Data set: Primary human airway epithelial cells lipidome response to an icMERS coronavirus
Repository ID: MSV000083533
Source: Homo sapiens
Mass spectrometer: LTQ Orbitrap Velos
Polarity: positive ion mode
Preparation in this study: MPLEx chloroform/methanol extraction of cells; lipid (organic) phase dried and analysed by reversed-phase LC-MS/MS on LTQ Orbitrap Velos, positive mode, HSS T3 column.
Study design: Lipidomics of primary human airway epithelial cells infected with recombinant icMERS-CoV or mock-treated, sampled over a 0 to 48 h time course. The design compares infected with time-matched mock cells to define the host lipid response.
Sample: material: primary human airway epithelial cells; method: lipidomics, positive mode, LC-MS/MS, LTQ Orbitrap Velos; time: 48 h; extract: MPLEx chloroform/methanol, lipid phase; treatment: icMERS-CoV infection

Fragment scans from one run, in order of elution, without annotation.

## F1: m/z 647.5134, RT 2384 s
184.028; 100
629.578; 22
630.542; 3

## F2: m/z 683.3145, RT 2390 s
429.099; 12
598.635; 3
664.542; 3
666.234; 100

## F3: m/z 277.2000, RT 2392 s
91.090; 26
105.088; 32
117.068; 68
119.072; 18
131.057; 48
132.062; 11
133.050; 21
143.077; 3
145.143; 12
146.162; 28
147.104; 67
161.122; 100
161.823; 4
173.114; 84
185.111; 40
193.134; 53
199.196; 94
203.106; 5
207.115; 49
217.183; 3
221.147; 12
230.929; 4
235.224; 8
259.244; 23

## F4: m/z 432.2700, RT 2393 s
194.216; 3
210.906; 3
310.299; 4
311.259; 3
318.916; 4
320.963; 21
322.895; 14
414.363; 100
415.250; 40

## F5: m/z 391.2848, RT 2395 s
71.095; 12
113.039; 37
149.006; 100
166.989; 20
261.072; 19
279.163; 99
373.388; 8

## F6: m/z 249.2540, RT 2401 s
118.096; 27
132.129; 100
231.192; 12

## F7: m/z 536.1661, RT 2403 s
117.070; 5
149.045; 45
167.056; 18
221.084; 9
223.064; 10
239.095; 6
281.051; 49
299.062; 100
326.965; 3
341.018; 6
344.977; 19
359.029; 15
415.037; 45
503.107; 3

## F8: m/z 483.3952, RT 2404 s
95.086; 47
117.071; 45
125.097; 45
133.086; 45
137.059; 39
184.139; 32
213.111; 48
260.709; 33
278.904; 31
446.182; 100
447.186; 41
448.180; 59
472.759; 38
475.152; 30

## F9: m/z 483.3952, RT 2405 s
227.131; 3
239.022; 4
245.173; 3
283.272; 10
285.835; 3
289.221; 4
295.312; 5
307.290; 3
340.178; 4
351.256; 4
353.397; 5
357.236; 4
363.379; 6
369.178; 4
395.277; 5
398.097; 4
399.127; 7
407.430; 10
421.473; 5
423.186; 23
424.342; 11
425.225; 10
427.304; 4
437.453; 6
439.338; 6
441.345; 4
446.307; 5
447.444; 12
448.410; 10
454.094; 5
464.452; 11
465.312; 73
466.324; 44
467.140; 8
474.750; 22
483.401; 100

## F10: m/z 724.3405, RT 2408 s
244.867; 4
423.333; 4
459.409; 5
485.875; 4
509.313; 4
539.586; 4
593.493; 3
599.668; 24
600.652; 13
603.519; 12
604.553; 12
625.594; 100
626.619; 97
630.653; 4
637.507; 10
639.334; 15
648.556; 5
649.881; 6
653.161; 4
657.279; 4
663.636; 9
664.586; 9
665.618; 13
666.735; 5
671.306; 8
678.935; 5
679.801; 5
680.501; 10
681.584; 26
689.616; 11
690.463; 4
703.294; 4
705.533; 13
706.541; 64
707.612; 48
710.341; 4

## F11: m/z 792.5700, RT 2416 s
184.100; 4
455.286; 6
456.327; 5
457.323; 5
458.301; 5
484.321; 8
605.705; 16
606.618; 15
607.652; 100
608.495; 4
651.784; 5
718.240; 3
732.832; 3
733.682; 9
734.693; 4
774.548; 13
792.566; 36

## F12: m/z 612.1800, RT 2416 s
146.982; 4
149.045; 26
151.042; 7
167.055; 9
221.084; 31
222.085; 7
223.081; 12
239.095; 24
240.096; 6
241.092; 11
281.052; 10
282.050; 5
283.048; 9
285.010; 37
286.009; 12
287.007; 25
299.062; 24
300.063; 8
301.059; 18
344.977; 4
345.978; 4
346.975; 7
355.070; 62
356.070; 37
357.068; 100
400.987; 3
401.984; 4
402.983; 15
415.038; 4
416.036; 3
417.035; 13
418.996; 3
419.998; 3
420.993; 12
487.431; 10
491.051; 5

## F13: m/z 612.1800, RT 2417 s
221.082; 5
223.088; 3
280.987; 4
283.085; 4
355.020; 58
356.060; 33
357.065; 100
371.135; 3
373.166; 5
487.552; 8
579.299; 9
593.477; 3
594.540; 14
595.394; 14

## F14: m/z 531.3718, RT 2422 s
181.140; 8
197.127; 6
237.236; 11
239.195; 7
269.158; 6
325.272; 10
341.408; 7
371.222; 9
383.428; 9
391.442; 7
399.313; 8
401.429; 15
405.361; 6
411.354; 8
413.442; 7
419.482; 8
439.313; 6
443.364; 10
446.099; 7
451.107; 8
453.397; 6
455.383; 15
457.437; 21
471.443; 17
472.420; 7
473.467; 19
475.225; 34
482.670; 6
486.434; 14
487.407; 15
488.147; 7
496.528; 12
499.424; 7
513.407; 100
514.394; 36
522.698; 7

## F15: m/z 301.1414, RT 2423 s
113.135; 6
121.151; 10
145.822; 5
147.973; 5
157.188; 7
179.192; 5
182.097; 10
215.207; 3
217.207; 9
225.043; 3
231.270; 4
238.127; 5
240.302; 26
241.283; 15
243.132; 13
245.087; 14
253.262; 12
255.293; 8
257.220; 5
271.282; 9
283.165; 100
284.706; 15

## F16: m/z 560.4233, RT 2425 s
222.193; 5
325.278; 5
327.195; 7
347.429; 5
351.328; 8
406.109; 7
414.227; 9
425.316; 6
442.321; 9
443.428; 9
447.308; 5
458.422; 6
471.443; 5
472.699; 9
473.400; 28
475.368; 9
485.420; 7
499.404; 6
500.312; 30
501.341; 22
502.431; 29
503.365; 18
504.492; 30
507.279; 5
514.690; 5
515.435; 11
516.371; 15
517.439; 6
518.583; 7
524.441; 9
525.440; 19
530.540; 11
541.354; 11
542.467; 100
543.423; 63
551.994; 8

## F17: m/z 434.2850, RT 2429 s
105.080; 24
233.172; 7
235.114; 23
311.199; 100
321.005; 3
322.923; 6
339.300; 3
416.280; 10
417.286; 8

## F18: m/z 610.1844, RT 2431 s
149.045; 18
167.056; 7
221.085; 26
225.043; 3
239.095; 20
281.052; 10
285.010; 33
299.062; 26
344.977; 6
355.070; 100
400.985; 10
415.037; 10
418.996; 9
486.429; 8

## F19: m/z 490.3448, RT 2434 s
238.910; 5
321.291; 8
324.360; 6
331.371; 6
340.140; 5
347.357; 10
351.361; 4
358.253; 7
369.444; 7
372.375; 9
386.158; 10
387.392; 7
388.416; 6
391.225; 5
402.283; 7
403.255; 8
405.187; 11
413.366; 7
417.769; 5
427.242; 6
430.386; 37
432.400; 20
434.064; 12
437.405; 10
444.398; 7
446.391; 10
447.231; 9
454.294; 15
455.307; 27
458.383; 6
462.492; 6
471.802; 6
472.513; 100
473.461; 88
480.777; 5
481.484; 6

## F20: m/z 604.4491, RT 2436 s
132.112; 99
163.213; 7
182.981; 5
266.232; 9
313.280; 7
401.267; 16
436.510; 7
459.357; 8
473.491; 7
477.433; 6
481.417; 6
484.304; 10
486.398; 6
492.384; 11
498.925; 6
503.409; 6
504.375; 5
506.614; 7
517.478; 15
520.525; 10
523.680; 5
528.842; 5
529.601; 5
530.947; 9
531.839; 8
544.455; 11
545.284; 11
546.501; 15
547.408; 7
548.377; 6
552.209; 7
558.377; 6
568.546; 14
569.405; 17
586.505; 100
587.536; 84

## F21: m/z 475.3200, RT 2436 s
361.193; 10
362.197; 62
363.199; 100
418.259; 26
419.262; 97
475.324; 30

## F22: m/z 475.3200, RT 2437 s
362.258; 5
363.277; 8
417.318; 6
418.338; 38
419.337; 100

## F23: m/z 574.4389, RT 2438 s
163.084; 7
207.057; 8
217.122; 7
264.274; 8
311.323; 14
329.047; 6
400.367; 9
419.319; 8
430.449; 7
441.341; 6
443.204; 11
454.290; 10
455.345; 20
457.313; 11
473.340; 38
474.343; 11
475.343; 20
479.327; 7
484.995; 8
486.703; 6
489.321; 26
490.348; 13
500.556; 9
511.501; 13
513.392; 9
514.364; 20
515.338; 15
516.337; 30
527.393; 8
529.506; 13
538.795; 12
539.478; 29
542.352; 6
556.353; 100
557.420; 74
566.117; 10

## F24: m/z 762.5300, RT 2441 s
184.026; 32
185.134; 8
438.900; 4
463.292; 3
506.331; 4
507.256; 6
577.605; 100
677.473; 4
744.653; 17
745.680; 7
762.532; 23

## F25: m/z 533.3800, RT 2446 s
205.231; 6
207.171; 5
209.138; 5
210.177; 5
287.230; 7
291.311; 5
295.216; 5
313.230; 5
323.249; 4
325.190; 8
326.962; 7
335.175; 6
389.255; 4
392.401; 6
393.244; 7
401.130; 6
402.320; 4
403.365; 4
413.076; 7
417.425; 4
448.077; 4
455.370; 4
459.255; 6
471.554; 5
473.424; 65
474.347; 100
475.465; 14
477.321; 4
487.568; 7
489.345; 6
491.548; 5
497.528; 11
498.344; 5
515.520; 75
516.485; 26
524.323; 6

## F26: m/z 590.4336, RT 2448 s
277.165; 9
278.178; 5
280.130; 100
281.085; 3
311.325; 27
395.210; 12
396.277; 10
425.278; 8
472.313; 3
505.304; 4
530.382; 6
532.298; 4
534.552; 3
535.318; 4
545.554; 3
554.985; 6
572.394; 42
573.505; 80

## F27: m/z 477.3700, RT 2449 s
123.092; 3
235.216; 5
255.223; 3
300.369; 11
317.109; 4
343.148; 4
349.317; 4
351.391; 7
355.380; 3
357.305; 4
365.344; 7
370.197; 8
373.318; 3
375.106; 4
377.301; 4
387.457; 7
388.457; 10
389.382; 3
392.116; 4
401.367; 4
403.361; 9
417.326; 5
419.379; 10
420.489; 27
421.307; 49
422.059; 4
431.406; 10
432.385; 7
433.312; 5
436.316; 3
441.488; 8
449.422; 4
450.434; 5
459.383; 100
460.335; 67
469.019; 4

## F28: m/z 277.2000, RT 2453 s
91.061; 16
105.085; 25
117.130; 56
119.068; 14
129.166; 8
131.071; 62
133.105; 27
143.006; 4
145.130; 16
146.116; 30
147.080; 52
151.053; 4
159.140; 10
161.121; 84
161.956; 4
171.132; 4
173.143; 86
179.152; 3
185.101; 52
193.104; 41
199.161; 100
203.086; 8
207.103; 54
221.129; 15
231.183; 3
235.266; 5
259.246; 18
260.170; 4

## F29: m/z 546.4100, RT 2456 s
403.432; 3
415.494; 3
459.371; 3
472.563; 5
473.403; 54
486.469; 9
488.483; 8
489.378; 3
490.411; 8
511.399; 5
527.892; 11
528.598; 33
529.534; 100
538.311; 5

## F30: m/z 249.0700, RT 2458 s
118.125; 31
132.086; 100
189.090; 3
231.135; 13

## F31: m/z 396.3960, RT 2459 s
109.130; 5
152.054; 3
197.118; 4
209.182; 4
225.209; 3
235.266; 3
241.248; 3
280.312; 3
282.339; 5
283.264; 5
297.276; 4
298.273; 4
309.210; 4
323.288; 3
334.401; 4
336.286; 4
337.294; 14
338.355; 4
339.322; 4
341.335; 3
350.409; 14
351.250; 6
352.302; 5
353.293; 5
360.413; 11
361.129; 9
368.457; 16
378.393; 100
379.304; 60

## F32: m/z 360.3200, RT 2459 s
106.898; 1
249.068; 3
305.131; 19
360.324; 100

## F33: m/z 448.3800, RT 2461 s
105.020; 8
146.024; 3
164.050; 100
164.814; 3
310.312; 8
328.269; 33
430.372; 25
431.424; 5
432.189; 3

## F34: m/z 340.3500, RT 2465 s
213.179; 3
303.337; 4
304.335; 16
305.334; 46
322.358; 34
323.385; 100
340.353; 17

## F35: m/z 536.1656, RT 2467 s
149.045; 55
167.056; 22
221.085; 10
223.064; 8
225.043; 7
239.095; 8
281.052; 45
299.062; 100
326.966; 5
341.018; 6
344.977; 30
359.029; 15
415.037; 20

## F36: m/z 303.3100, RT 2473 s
67.065; 4
69.069; 4
81.093; 18
95.081; 21
107.075; 11
109.082; 33
121.081; 36
123.073; 23
125.159; 4
135.112; 100
137.169; 17
149.121; 78
151.176; 9
163.126; 70
164.025; 5
165.176; 14
177.162; 49
179.135; 11
191.179; 39
205.152; 41
219.218; 41
221.193; 40
233.203; 44
247.218; 52
261.273; 17
275.318; 9
285.130; 13

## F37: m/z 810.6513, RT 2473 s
120.966; 8
146.982; 11
184.073; 100
207.998; 50
603.535; 13
605.548; 4
625.517; 6
627.530; 6

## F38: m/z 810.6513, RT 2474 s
184.081; 24
207.970; 14
482.297; 3
485.320; 4
603.592; 29
625.618; 19
627.739; 13
669.614; 3
707.603; 3
712.691; 18
723.538; 27
725.718; 11
749.325; 3
750.569; 6
751.641; 100
752.555; 8
792.730; 9
793.694; 47

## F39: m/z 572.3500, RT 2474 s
100.112; 100
154.120; 6
182.190; 6
361.185; 3
417.255; 15
473.318; 14

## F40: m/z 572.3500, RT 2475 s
154.102; 5
182.123; 5
257.155; 5
311.278; 9
361.242; 18
397.328; 5
426.328; 4
441.405; 11
442.369; 5
452.508; 4
455.374; 4
458.079; 6
459.293; 4
463.545; 6
472.530; 5
473.433; 82
487.329; 8
495.281; 5
497.553; 5
499.286; 6
502.229; 4
511.368; 4
512.330; 8
513.242; 7
514.465; 41
516.354; 6
519.370; 4
527.565; 7
528.475; 5
537.418; 14
545.053; 5
551.727; 6
553.606; 18
554.492; 79
555.382; 100
563.589; 22
